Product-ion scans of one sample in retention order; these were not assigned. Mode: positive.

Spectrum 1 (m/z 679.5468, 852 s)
Main peaks: 679.548
Other peaks: 87.046 115.040 144.930 199.215 267.137 371.316 406.666 429.290 612.559 671.020 676.557 676.739 677.506

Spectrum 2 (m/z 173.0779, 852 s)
Main peaks: 173.076
Other peaks: 172.032 172.070 173.106

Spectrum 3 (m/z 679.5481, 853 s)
Main peaks: 679.549
Other peaks: 101.076 339.251 378.822 397.310 483.002 607.463 608.473 613.508 676.441 676.478 676.548 677.457 677.512

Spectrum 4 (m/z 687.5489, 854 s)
Main peaks: 685.539 687.555
Other peaks: 223.128 263.158 288.964 334.840 347.261 432.301 587.458 615.541 631.471 633.532 634.454 684.509

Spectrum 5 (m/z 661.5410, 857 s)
Main peaks: 658.548 659.544 661.536
Other peaks: 97.103 101.069 203.129 352.239 527.477 591.481 592.468 593.486 658.380 658.480 659.468

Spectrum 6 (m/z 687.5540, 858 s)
Main peaks: 685.535 687.554
Other peaks: 101.075 117.957 175.035 216.927 224.060 342.274 477.275 511.592 634.449 667.107 685.423 685.711

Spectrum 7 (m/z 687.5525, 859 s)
Main peaks: 685.539 687.553
Other peaks: 101.073 160.978 263.161 572.793 587.477 611.513 616.561 617.501 631.464 684.559 685.401 685.479

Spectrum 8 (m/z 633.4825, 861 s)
Main peaks: 631.529 633.483
Other peaks: 131.007 159.044 164.920 226.955 241.116 267.057 324.202 541.456 566.459 588.032 604.438 631.467

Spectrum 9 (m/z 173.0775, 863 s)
Main peaks: 173.076
Other peaks: 133.925

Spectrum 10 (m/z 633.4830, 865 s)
Main peaks: 631.525 633.482
Other peaks: 101.073 241.112 267.136 287.106 324.203 326.220 565.418 565.457 587.424 608.092 631.438 631.482

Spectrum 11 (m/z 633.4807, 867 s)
Main peaks: 633.482
Other peaks: 101.070 169.896 216.941 226.947 267.131 324.202 325.226 342.732 351.308 592.477 630.493 631.416 631.527

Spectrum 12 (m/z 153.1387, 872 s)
Main peaks: 153.137
Other peaks: 95.050 111.097 112.090 113.072 125.105 135.926

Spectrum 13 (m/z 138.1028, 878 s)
Main peaks: 138.104
Other peaks: 98.071

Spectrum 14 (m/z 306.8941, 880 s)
Main peaks: 90.978 158.961 238.905 305.305
Other peaks: 76.052 91.054 91.982 92.056 170.026 213.224 216.896 262.884 277.878 290.880

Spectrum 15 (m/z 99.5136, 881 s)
Main peaks: 77.990 79.001 88.006 97.009
Other peaks: 74.936 87.932 88.993

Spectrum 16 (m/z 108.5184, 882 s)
Main peaks: 87.004 88.009 94.000 96.014 97.010 98.014 98.951 99.951 106.017
Other peaks: 94.128 97.942 98.858

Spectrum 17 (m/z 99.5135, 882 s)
Main peaks: 88.006 97.011 98.008
Other peaks: 79.000 84.949 87.004 89.003 92.947

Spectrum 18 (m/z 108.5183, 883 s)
Main peaks: 78.001 87.007 96.010 97.009 98.016 106.013
Other peaks: 78.016 79.000 88.063 95.032 99.949 100.015

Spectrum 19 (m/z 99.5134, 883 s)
Main peaks: 88.006 97.010
Other peaks: 74.941 78.002 79.001 87.006 89.003 92.948 93.953 96.010 97.063 98.008

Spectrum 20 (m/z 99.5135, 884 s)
Main peaks: 87.005 88.006 96.011 97.010 98.009
Other peaks: 78.000 79.001 88.023 89.003

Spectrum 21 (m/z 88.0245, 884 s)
Main peaks: 76.938 77.998 78.059 82.943 86.007

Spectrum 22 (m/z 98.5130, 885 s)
Main peaks: 87.006 96.010 97.010
Other peaks: 77.986 78.001 86.007 86.862 88.007 89.010 90.011 90.946 93.047 95.014

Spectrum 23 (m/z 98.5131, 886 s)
Main peaks: 78.001 87.006 96.010
Other peaks: 77.003 80.002 82.998 86.007 86.966 88.005 88.025 89.053 90.948 95.014 97.010

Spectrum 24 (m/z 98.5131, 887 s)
Main peaks: 87.006 96.011
Other peaks: 74.998 77.004 78.000 86.008 88.006 90.009 90.948 91.076 92.005 93.002 95.014 97.011

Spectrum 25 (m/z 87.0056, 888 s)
Main peaks: 75.010 87.007

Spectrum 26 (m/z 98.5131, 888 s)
Main peaks: 87.006 96.010
Other peaks: 77.003 78.002 79.017 86.006 88.006 90.948 91.976 95.013 95.979 97.011

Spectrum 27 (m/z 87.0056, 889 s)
Main peaks: 86.007 87.005
Other peaks: 86.095

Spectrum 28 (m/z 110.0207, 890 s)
Main peaks: 87.006 96.010 99.014
Other peaks: 78.001 86.008 90.949 95.012 97.010 98.015 99.948 105.015 106.016 108.018 110.019

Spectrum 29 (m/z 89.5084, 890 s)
Main peaks: 87.006
Other peaks: 78.001 82.999 86.008 88.007

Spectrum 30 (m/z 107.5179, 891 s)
Main peaks: 77.004 84.016 86.008 87.006 95.012 96.006 98.016
Other peaks: 90.904 92.105 92.955 97.953 99.032 105.031

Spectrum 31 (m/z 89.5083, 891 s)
Main peaks: 86.008 87.005
Other peaks: 78.001 86.980 88.006

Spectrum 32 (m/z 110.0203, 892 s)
Main peaks: 87.005 96.010 99.014
Other peaks: 78.001 86.008 88.005 95.013 97.011 98.015 99.948 104.017 105.015 108.019 110.021

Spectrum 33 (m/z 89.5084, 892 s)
Main peaks: 87.006
Other peaks: 77.004 78.001 82.997 86.008

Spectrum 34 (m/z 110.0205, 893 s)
Main peaks: 87.006 96.010 99.014
Other peaks: 78.001 82.999 86.008 90.949 95.012 97.010 98.016 99.949 105.016 108.019 110.019

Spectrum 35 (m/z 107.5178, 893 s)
Main peaks: 86.008 87.005 93.021 95.012 96.010
Other peaks: 77.002 84.018 85.960 86.114 88.956 97.009 98.015 99.012 104.025

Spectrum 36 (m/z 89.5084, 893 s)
Main peaks: 87.006
Other peaks: 78.000 82.998 86.008 88.006

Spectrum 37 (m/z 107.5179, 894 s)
Main peaks: 84.013 86.008 87.005 93.021 95.012 96.009 98.017 104.038
Other peaks: 99.923 104.016

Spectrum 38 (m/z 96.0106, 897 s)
Main peaks: 86.009 87.006 96.010
Other peaks: 78.002 82.998 84.019 90.948 91.991 94.072

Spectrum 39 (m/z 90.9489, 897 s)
Main peaks: 87.005
Other peaks: 76.938 78.001 81.940 88.008 88.025 89.003 90.950

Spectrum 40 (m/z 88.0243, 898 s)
Main peaks: 78.001 86.007 86.097 88.026
Other peaks: 74.938 78.996 79.026 81.937 82.947 82.996

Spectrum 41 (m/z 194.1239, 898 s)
Main peaks: 107.049 135.046 149.009 155.979 164.984 170.976 173.985
Other peaks: 90.949 102.948 111.986 117.936 123.973 168.946 174.979

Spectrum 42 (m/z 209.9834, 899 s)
Main peaks: 84.963 102.976 107.956 125.987 143.997 149.063 166.919
Other peaks: 123.945 132.908 141.953 160.947 167.983 178.055 184.928

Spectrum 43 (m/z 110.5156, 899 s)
Main peaks: 87.006 96.011 97.011 99.014
Other peaks: 78.000 86.008 88.006 89.003 90.949 95.013 98.010 99.950 105.015 106.017

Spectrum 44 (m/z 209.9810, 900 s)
Main peaks: 84.961 143.996 162.009 168.928 184.970
Other peaks: 85.009 88.956 102.971 120.979 125.986 134.012 155.011 191.143 207.991

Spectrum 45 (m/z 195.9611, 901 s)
Main peaks: 90.953 107.052 111.985 118.925 129.997 132.957 142.953 150.969 155.974 168.983 171.989 173.983 175.984 194.117

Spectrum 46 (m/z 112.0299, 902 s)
Main peaks: 87.007 96.012 97.012
Other peaks: 78.003 79.004 88.007 90.950 99.016 99.950 100.947 105.017 106.018 107.015 112.029

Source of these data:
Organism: Mus musculus
Acquired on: maXis
Preparation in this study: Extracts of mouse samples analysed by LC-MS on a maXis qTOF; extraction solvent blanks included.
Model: STAM
Genotype: Pigr knockout
Data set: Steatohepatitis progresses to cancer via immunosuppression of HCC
